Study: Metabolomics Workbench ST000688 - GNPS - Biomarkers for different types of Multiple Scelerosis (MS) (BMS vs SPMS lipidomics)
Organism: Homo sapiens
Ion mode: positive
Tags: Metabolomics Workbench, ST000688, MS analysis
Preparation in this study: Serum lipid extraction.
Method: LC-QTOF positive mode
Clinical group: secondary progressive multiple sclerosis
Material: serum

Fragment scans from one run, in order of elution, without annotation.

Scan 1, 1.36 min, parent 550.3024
104.1086 23
119.0891 8
184.0736 11
185.0778 8
262.0781 9
489.2271 8
491.2750 100
533.2537 25
542.3195 8
550.2981 43

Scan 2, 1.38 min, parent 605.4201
86.0974 100
184.0730 31
275.1125 9
310.1017 20
461.2070 13
520.3367 24
534.3541 46
545.3203 22
547.3450 11
575.3139 26

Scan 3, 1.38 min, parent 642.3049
104.1069 5
296.0580 2
343.1941 10
479.1887 4
523.2139 5
526.2617 9
539.2004 2
582.2861 28
598.2891 1
642.3078 100

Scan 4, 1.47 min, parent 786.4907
104.1068 2
184.0723 4
455.1858 2
499.2116 2
502.2625 4
518.3198 2
542.3190 2
558.2872 8
617.3095 2
786.4952 100

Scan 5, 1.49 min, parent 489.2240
105.0694 43
119.0472 9
209.1124 12
303.2276 13
331.1295 26
369.1688 16
383.1487 11
387.1926 9
471.3450 14
489.2267 100

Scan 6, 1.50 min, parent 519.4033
86.0968 3
146.9814 28
147.9846 3
313.2735 10
314.2773 35
459.2480 14
460.2519 100
501.3944 3
502.2481 6
519.3967 2

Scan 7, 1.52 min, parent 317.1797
98.9749 3
132.9940 3
159.0108 2
175.0752 2
196.9116 5
253.2155 2
256.9627 20
300.2625 2
315.1602 2
317.1785 100

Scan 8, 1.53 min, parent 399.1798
199.0705 8
256.9645 19
274.9777 6
296.2947 19
299.1600 16
338.9656 27
356.9831 9
363.3229 4
381.2944 7
399.1817 100

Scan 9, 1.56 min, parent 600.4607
104.1072 39
105.1105 8
133.0858 4
313.2723 5
415.2531 14
437.2037 23
459.2491 40
518.3221 100
540.3031 9
583.4435 5

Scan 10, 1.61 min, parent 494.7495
184.0731 62
311.2346 6
375.1811 100
393.1919 29
431.3544 15
432.1902 15
441.3707 23
459.3823 8
477.3918 16
478.3281 24

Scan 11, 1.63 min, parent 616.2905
203.0066 5
262.0792 8
459.2502 7
475.2220 3
500.2462 6
513.1887 42
518.3165 10
534.2917 12
556.2717 3
616.2906 100

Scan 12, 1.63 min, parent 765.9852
104.1066 4
459.2469 28
460.2462 3
518.3215 100
519.3237 13
765.9839 20

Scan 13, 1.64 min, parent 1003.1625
184.0708 2
478.3283 2
496.3372 16
497.3458 2
510.3540 1
518.3211 2
991.6732 12
992.6826 5
993.6924 1
1003.1621 100

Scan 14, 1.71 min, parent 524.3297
86.0973 3
104.1068 8
105.1100 3
124.9988 4
184.0722 100
185.0756 35
186.0768 25
506.3504 21

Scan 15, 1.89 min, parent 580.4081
104.1073 3
184.0729 16
301.1415 2
355.2147 2
440.2503 4
504.3483 6
522.3561 100
580.4073 28

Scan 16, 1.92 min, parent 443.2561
175.0147 27
231.0778 8
275.0667 8
323.1873 9
331.1302 100
383.2054 3
387.1933 87
408.3551 2
443.2564 71

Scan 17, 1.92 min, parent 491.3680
211.1307 7
229.0014 3
239.1617 12
275.1992 3
323.1065 2
379.1689 3
431.3512 2
435.1711 8
435.2290 2
491.3721 100

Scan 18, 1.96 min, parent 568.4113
104.1071 5
184.0731 17
492.3451 6
507.2174 2
508.3407 2
509.2643 10
510.3565 100
568.4069 29

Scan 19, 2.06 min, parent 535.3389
104.1063 6
327.2895 6
363.1687 5
419.2378 4
473.2654 16
475.2703 7
475.2984 8
476.2706 31
517.3925 3
535.3464 100

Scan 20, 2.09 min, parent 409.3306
57.0751 7
71.0880 9
151.0739 12
177.0920 11
205.1315 15
293.2091 7
391.3279 19
392.2685 7
392.3501 25
409.3307 100

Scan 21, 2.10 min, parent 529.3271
104.1073 8
240.1019 3
469.2722 3
470.2718 20
489.2358 2
492.2674 2
492.3437 10
500.2942 3
511.4141 5
529.3337 100

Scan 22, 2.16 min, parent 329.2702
98.9857 100
174.9927 69
176.9902 37
219.2106 57
237.2171 73
252.9956 32
255.2319 36
269.2246 31
297.1607 44
311.2659 24

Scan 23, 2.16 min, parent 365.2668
88.0770 2
88.1126 9
149.0262 3
185.0481 2
185.1306 2
203.0537 44
249.1802 4
291.2338 4
347.2825 5
365.2664 100

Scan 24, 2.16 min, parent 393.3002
149.0204 2
209.1348 3
281.1634 3
302.1882 5
311.1721 8
347.2483 2
375.2830 4
375.3264 3
376.2590 46
393.2989 100

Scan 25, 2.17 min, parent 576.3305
88.1133 7
119.0845 35
133.0636 6
263.1278 12
397.2014 11
459.2469 4
518.3228 11
531.2746 56
558.4577 13
576.3292 100

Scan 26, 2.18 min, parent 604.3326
74.0984 3
146.9815 2
282.1478 3
291.1291 3
341.3023 4
368.1635 4
487.2780 16
546.3531 38
586.4139 4
604.3242 100

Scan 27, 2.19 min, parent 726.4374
184.0726 1
532.3454 1
543.3703 21
625.3478 2
665.2072 1
665.3708 1
666.2772 4
666.3943 1
667.3552 20
726.4313 100

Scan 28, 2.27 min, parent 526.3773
86.0964 1
124.9995 2
184.0725 50
185.0756 21
186.0765 12
508.3681 5
509.4004 1
526.3771 100

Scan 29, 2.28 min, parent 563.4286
162.9550 5
283.1879 4
301.2114 1
339.2509 7
342.3098 1
503.2560 3
503.2937 1
504.2565 19
561.5331 1
563.4281 100

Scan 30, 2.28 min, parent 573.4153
453.1823 21
459.3528 3
471.1942 11
513.3214 8
519.4192 2
531.3266 2
537.4272 3
541.3810 3
555.4395 10
573.4155 100

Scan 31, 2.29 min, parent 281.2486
121.0277 6
149.0225 51
150.0264 57
151.0280 100
193.1592 6
206.0903 6
207.0928 13
240.0995 6
263.2384 7
281.2489 7

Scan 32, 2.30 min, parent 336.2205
295.1937 100
296.1956 2
301.2914 2
313.2050 36
319.2960 11
331.2161 8
336.2227 3

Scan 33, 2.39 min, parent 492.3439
163.0145 3
251.0438 4
307.1053 4
363.1720 12
419.2350 7
433.2684 5
457.3684 3
475.2960 13
475.3827 4
492.3449 100

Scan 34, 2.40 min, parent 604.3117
104.1080 6
146.9819 3
321.2113 12
322.2155 5
340.2202 3
341.3020 6
441.3214 4
487.2791 58
546.3522 93
604.3124 100

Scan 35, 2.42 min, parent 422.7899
184.0724 42
240.0984 24
282.1640 31
291.1683 18
321.2101 44
322.2121 58
323.2253 35
339.2209 19
340.2249 34
422.7907 100

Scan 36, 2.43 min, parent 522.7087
104.1079 29
184.0727 100
341.2974 19
403.2112 55
463.2177 15
469.4074 13
477.2228 13
504.3403 22
504.4133 15
505.4208 27

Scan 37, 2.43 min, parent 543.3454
104.1080 12
184.0741 7
341.3043 5
459.2174 4
506.2916 3
506.3626 14
507.3665 3
513.8096 7
514.3081 3
543.3456 100

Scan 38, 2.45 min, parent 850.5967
104.1063 2
465.2373 15
487.2797 14
546.3534 62
547.3505 1
568.3354 7
850.5906 100

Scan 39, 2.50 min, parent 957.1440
104.1075 12
487.2784 12
546.3532 64
547.3545 11
786.4830 3
816.0168 23
816.5184 16
901.4617 5
954.5519 2
957.1461 100

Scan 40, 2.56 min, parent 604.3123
104.1074 3
341.3045 2
441.3236 4
443.2597 2
487.2797 35
526.9054 2
543.2266 2
546.3530 65
602.3863 2
604.3114 100

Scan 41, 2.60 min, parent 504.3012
195.0046 2
341.3063 8
443.2544 11
461.2635 53
504.3055 100

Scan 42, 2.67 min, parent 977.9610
659.2864 100
659.7875 9
660.2902 63
661.2930 7

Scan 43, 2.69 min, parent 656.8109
525.1799 14
581.2430 42
583.2498 24
584.2524 32
637.3058 86
638.3088 20
639.3123 39
640.3152 100
654.3325 11
656.8111 18

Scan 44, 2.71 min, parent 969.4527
581.2470 1
643.3134 15
644.3158 3
651.2998 13
651.8008 5
659.2870 52
660.2889 11
661.3232 10
662.3260 1
969.4482 100

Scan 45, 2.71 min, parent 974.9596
581.2425 13
637.3052 100
638.3094 19
639.3108 3
654.3318 17
655.3352 3
659.2874 73
660.2906 14
966.4441 3
974.9581 58

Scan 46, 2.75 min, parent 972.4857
581.2421 11
637.3044 100
638.3089 19
654.3307 29
655.3330 7
659.2847 3
972.4810 18

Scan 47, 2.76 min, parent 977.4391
659.2868 100
659.7901 3
660.2904 16
977.4360 73

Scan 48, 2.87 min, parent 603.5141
305.2667 1
322.2785 1
323.2777 26
325.2687 2
543.3709 1
561.3823 1
585.4900 1
601.5502 1
601.5825 1
603.5149 100

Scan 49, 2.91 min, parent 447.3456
149.0229 9
189.1644 6
311.2978 4
412.3451 8
429.3425 13
429.3772 4
447.3438 100

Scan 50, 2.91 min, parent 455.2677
321.2096 100
335.2249 3
339.2191 33
339.2754 3
353.2354 3
359.2314 2
365.2374 2
395.2470 27
419.3806 3
455.2675 72

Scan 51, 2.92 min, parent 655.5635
59.0618 7
338.0279 2
526.1822 6
581.2437 6
582.2429 39
637.3022 4
638.3076 100
639.3160 4
655.5621 41

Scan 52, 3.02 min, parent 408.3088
81.0193 11
164.1023 7
195.1197 8
206.1509 10
221.1741 57
250.1768 100
266.1718 27
362.3013 20
406.2919 19
408.3090 53

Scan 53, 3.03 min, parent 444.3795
59.0623 78
311.2943 2
324.2310 3
381.3732 4
395.3192 3
408.3876 3
408.3971 2
409.3703 4
444.3789 100

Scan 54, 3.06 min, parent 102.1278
58.0674 4
60.0471 73
60.0834 40
74.0986 2
102.1294 100

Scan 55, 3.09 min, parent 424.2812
88.1130 5
222.1250 4
237.1478 59
239.1487 11
266.1501 18
323.2248 48
341.2390 35
407.3431 15
422.2660 16
424.2815 100

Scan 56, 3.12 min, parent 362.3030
57.0710 4
71.0867 2
85.1019 2
95.0856 4
97.1022 2
253.2506 25
271.2627 7
327.2883 100
345.2994 52
362.3024 10

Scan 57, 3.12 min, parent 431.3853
81.0727 3
123.1140 4
165.0899 31
173.1296 6
228.1957 7
244.1905 7
312.2945 16
413.2500 3
413.3396 8
431.3875 100

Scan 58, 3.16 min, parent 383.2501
301.1404 11
322.1960 4
323.2250 100
341.2365 43
359.2476 6
383.2547 27

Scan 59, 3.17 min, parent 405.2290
81.0711 8
95.0865 6
195.1352 5
323.2249 55
327.2906 10
341.2370 18
345.2185 10
345.3027 9
387.3236 6
405.2278 100

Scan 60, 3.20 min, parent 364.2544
253.2500 6
254.2545 8
255.2591 14
323.2247 54
327.2883 7
328.2911 7
329.2955 100
341.2351 28
347.3066 50
359.2429 7

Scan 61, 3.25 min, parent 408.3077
81.0194 15
164.1040 8
178.1198 9
206.1511 11
220.1668 10
221.1745 81
250.1774 100
266.1722 28
362.3024 30
408.3096 51

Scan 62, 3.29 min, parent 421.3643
112.9998 3
169.0250 9
291.2437 2
325.0428 3
327.2202 2
361.3057 5
389.3022 2
403.3527 2
404.3198 2
421.3643 100

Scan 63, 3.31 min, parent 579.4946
279.2305 3
301.1414 100
302.2250 4
391.3976 3
401.3377 3
519.3359 3
519.3768 3
543.4677 8
561.4867 32
579.4944 70

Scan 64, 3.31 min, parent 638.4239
165.0302 15
353.1894 22
354.1910 27
394.0951 14
526.1841 37
526.2153 16
581.2435 21
582.2467 90
582.2825 54
638.4250 100

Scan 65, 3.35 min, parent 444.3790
59.0622 93
311.2943 2
323.2255 3
324.2299 10
342.2393 4
381.3725 3
384.2524 2
427.3762 2
444.3800 100

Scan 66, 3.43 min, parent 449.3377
59.0625 82
128.9536 3
241.0609 2
367.2883 7
413.3423 6
431.3487 3
431.3815 2
431.3962 7
432.3482 2
449.3341 100

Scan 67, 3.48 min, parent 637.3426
165.0296 2
337.0237 3
353.1867 10
393.0852 2
469.1167 3
525.1800 4
525.2203 3
581.2430 22
581.2778 11
637.3394 100

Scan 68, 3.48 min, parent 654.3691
353.1905 6
525.1763 4
581.2458 21
637.3038 100
637.3380 61
654.3677 10

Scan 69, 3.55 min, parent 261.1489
98.9756 100
99.9779 23
140.0015 43
141.0043 22
158.9944 12
159.0324 28
159.9989 7
160.0355 32
177.0424 11
201.0305 11

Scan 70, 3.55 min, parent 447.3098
121.1013 1
149.0231 3
151.1081 1
165.0860 2
187.0969 1
375.3235 1
412.3109 1
429.3665 20
431.0870 2
447.3084 100

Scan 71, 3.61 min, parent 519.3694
375.3247 2
382.3044 3
392.3244 2
393.3339 19
460.2525 2
475.3716 3
487.3744 2
501.3578 2
501.4094 2
519.3656 100

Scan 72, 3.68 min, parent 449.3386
59.0621 100
263.2363 7
389.3592 2
403.3937 2
417.3357 11
431.3553 3
431.3900 9
431.4241 3
432.2247 4
449.3368 79

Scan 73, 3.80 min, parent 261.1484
98.9749 100
99.9796 38
140.0008 22
141.0042 54
158.9943 9
159.0314 52
160.0008 16
160.0349 55
178.0466 12
243.2113 17

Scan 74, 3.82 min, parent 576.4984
279.2301 34
333.2783 2
375.3266 3
389.3391 3
447.3506 2
523.4439 6
541.4635 17
558.4619 3
559.4711 100
576.4907 77

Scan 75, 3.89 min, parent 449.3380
59.0623 100
361.3116 2
389.3427 11
408.3330 2
413.3391 2
417.3343 15
431.3581 6
431.4330 3
449.3356 73

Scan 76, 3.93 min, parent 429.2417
149.0987 2
165.0910 7
317.0839 7
327.2131 1
341.0281 2
394.3783 2
411.3640 3
412.3379 2
412.3878 2
429.2381 100

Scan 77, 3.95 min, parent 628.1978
223.0630 27
266.9985 20
281.0499 14
297.0809 9
341.0182 12
355.0704 89
371.1007 100
429.0858 17
445.1184 27
628.1925 62

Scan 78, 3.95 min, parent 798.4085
113.1329 1
149.0219 4
167.0341 2
184.0719 3
279.1563 2
391.2837 15
413.2603 1
742.3644 2
780.5541 5
798.4131 100

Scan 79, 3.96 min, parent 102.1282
57.0742 2
58.0673 5
60.0473 80
60.0834 45
74.0984 3
102.1291 100

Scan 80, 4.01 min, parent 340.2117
69.0706 3
81.0696 1
95.0843 1
123.1149 2
128.0521 22
160.0245 4
162.0395 6
233.0347 2
257.9677 5
340.2120 100

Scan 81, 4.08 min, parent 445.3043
165.0895 6
307.2960 2
384.9740 2
399.3621 3
403.3579 3
409.3309 2
410.3361 4
427.3555 13
428.3661 2
445.3055 100

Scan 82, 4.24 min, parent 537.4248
59.0618 100
225.1148 27
375.2862 56
416.0271 24
417.2758 63
477.2222 22
477.3282 44
477.3446 39
504.1129 26
519.4772 51

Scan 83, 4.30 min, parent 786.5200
59.0632 6
184.0725 91
291.1211 3
483.2350 5
617.3142 3
701.4014 2
726.1956 5
768.4917 5
768.5488 8
786.5173 100

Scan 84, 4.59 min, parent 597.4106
173.1318 1
317.2112 1
337.2642 1
387.1883 1
480.3283 1
580.5118 1
595.4679 1
597.4135 100

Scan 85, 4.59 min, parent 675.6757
124.9992 3
184.0728 100
185.0757 33
186.0770 15
338.3409 11
616.1752 3
657.5201 4
675.6765 6

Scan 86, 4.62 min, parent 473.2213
147.0198 12
165.0309 5
229.0016 4
249.0669 6
305.1306 9
361.0965 10
361.1927 24
417.1587 100
417.2544 13
473.2213 39

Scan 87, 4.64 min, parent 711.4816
86.0949 1
88.1121 3
162.9528 2
475.2650 1
528.4176 3
651.4094 1
652.3804 1
652.4111 12
694.4991 1
711.4811 100

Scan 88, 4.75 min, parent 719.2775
184.0725 20
441.2975 1
465.3437 1
500.4459 1
511.1846 2
603.1943 2
659.2590 1
677.2689 2
701.5589 2
719.2776 100

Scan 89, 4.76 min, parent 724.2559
102.1281 10
103.1318 5
184.0735 7
621.3106 2
622.3128 6
623.3158 14
667.1995 6
683.2294 100
724.2568 34

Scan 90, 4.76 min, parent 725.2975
643.2926 100
683.2294 3
684.2358 24
725.2950 42

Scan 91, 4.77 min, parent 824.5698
184.0728 30
547.4717 2
641.5049 2
683.5162 3
684.5331 2
704.3008 3
722.3116 2
765.5036 5
806.5669 63
824.5780 100

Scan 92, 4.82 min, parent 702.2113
184.0724 21
223.0632 13
281.0518 17
341.0174 23
355.0704 63
371.1017 61
429.0892 47
445.1197 45
644.2963 99
702.2141 100

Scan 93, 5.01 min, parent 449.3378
59.0623 100
88.1152 3
111.0874 3
161.1320 3
388.9299 5
389.3481 11
414.2896 4
431.3520 6
431.3927 13
431.4056 3

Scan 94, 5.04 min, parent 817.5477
163.1102 6
219.1736 26
470.2282 3
526.2977 2
576.2695 8
632.3302 16
688.3939 18
744.4578 6
800.5151 2
817.5441 100

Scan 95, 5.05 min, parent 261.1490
71.9506 5
98.9749 100
99.9808 21
140.0003 28
140.9962 25
159.0314 9
159.1137 4
160.0372 11
178.0465 6
201.0640 8

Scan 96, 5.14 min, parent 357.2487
136.9292 11
162.9441 27
180.9583 10
236.2377 8
240.0301 8
340.3558 39
340.3779 9
348.2439 32
348.7440 13
357.2506 100

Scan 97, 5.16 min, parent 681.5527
468.4749 2
474.4659 2
492.4783 1
498.4842 17
621.3083 1
622.4775 36
681.5514 100

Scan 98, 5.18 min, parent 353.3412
69.0713 40
71.0843 1
74.1036 4
79.0560 1
83.0885 3
153.1276 2
285.2753 6
335.3255 3
353.3442 100

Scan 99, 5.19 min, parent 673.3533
184.0749 100
560.0687 22
655.5323 8

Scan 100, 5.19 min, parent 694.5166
280.2611 2
448.7824 4
474.4672 10
475.4698 2
492.4770 11
493.4809 2
654.4186 2
664.9790 7
665.4826 5
694.5181 100

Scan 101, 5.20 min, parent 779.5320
104.1078 2
184.0726 10
185.0732 1
514.4611 8
599.4982 2
638.4512 18
697.5282 49
779.5367 100

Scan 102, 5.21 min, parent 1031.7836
492.4752 1
694.5173 14
695.0178 6
697.5209 1
786.0519 3
786.5560 2
837.4819 2
856.5795 3
1028.4360 1
1031.7869 100

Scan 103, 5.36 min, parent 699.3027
146.9806 4
184.0731 38
514.4645 8
515.4625 9
516.4708 54
639.4616 18
640.4598 100
681.5451 4
697.2911 7
697.5203 9

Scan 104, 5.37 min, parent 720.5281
184.0729 5
280.2635 2
500.4832 9
501.4870 2
518.4936 10
519.4952 2
680.4339 3
690.9982 7
691.4995 5
720.5341 100

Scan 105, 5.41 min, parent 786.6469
86.0973 7
184.0728 17
198.0884 3
350.1719 2
575.5042 2
600.5073 1
715.5765 3
727.4294 1
728.5247 1
786.6489 100

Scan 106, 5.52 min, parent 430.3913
149.0953 10
163.1111 16
164.1146 13
165.0907 100
166.0939 55
177.0894 14
191.1059 13
205.1218 16
402.3456 9
412.3637 11

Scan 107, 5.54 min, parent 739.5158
184.0720 17
544.4451 3
556.4501 4
556.5053 15
680.4391 24
680.4880 6
680.5155 2
689.5677 4
737.1461 5
739.5144 100

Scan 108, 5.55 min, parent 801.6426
184.0727 34
219.1733 53
596.4756 2
614.5273 2
617.4512 5
618.4576 29
742.4510 27
743.5629 3
784.5261 7
801.6372 100

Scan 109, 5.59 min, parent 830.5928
184.0731 100
488.4868 12
550.3561 13
605.4067 12
643.4724 11
645.4367 44
647.4966 12
767.4591 10
771.4952 13
812.6084 9

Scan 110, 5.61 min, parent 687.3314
184.0728 100
185.0797 11
391.2815 25
392.2887 41

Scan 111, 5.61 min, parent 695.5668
280.2622 1
482.4927 2
488.4823 1
506.4932 1
512.5023 14
636.4939 32
695.5675 100

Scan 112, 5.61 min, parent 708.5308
184.0726 4
488.4817 4
506.4937 3
525.5063 3
649.4993 9
668.4315 3
678.9933 5
679.4927 3
706.2856 3
708.5365 100

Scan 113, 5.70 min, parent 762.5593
184.0725 25
335.2588 1
579.4968 1
621.4879 16
704.5286 1
749.5620 1
762.5649 100

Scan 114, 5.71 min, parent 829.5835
184.0725 7
219.1739 2
646.4825 1
769.4912 1
770.4711 3
770.5450 1
811.6004 2
826.8729 1
826.9379 1
829.5837 100

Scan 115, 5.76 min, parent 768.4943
162.9541 7
184.0724 100
547.4711 8
569.4492 8
585.4998 4
693.4409 4
709.4204 51
709.5003 7
766.0468 3
768.4928 91

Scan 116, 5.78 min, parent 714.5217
146.9811 10
184.0736 21
283.2624 10
531.4424 73
531.4951 40
571.4733 10
573.4789 47
655.4313 42
655.4828 100
712.2241 22

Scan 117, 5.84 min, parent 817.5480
179.1048 4
184.0724 26
219.1741 19
632.3386 3
671.4930 4
744.4615 5
758.4634 3
759.5666 14
800.5424 3
817.5449 100

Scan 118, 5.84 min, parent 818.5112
184.0730 26
219.1733 9
220.1786 3
584.5076 3
703.5818 10
745.4590 3
759.4385 28
760.5777 12
801.4990 4
818.5140 100
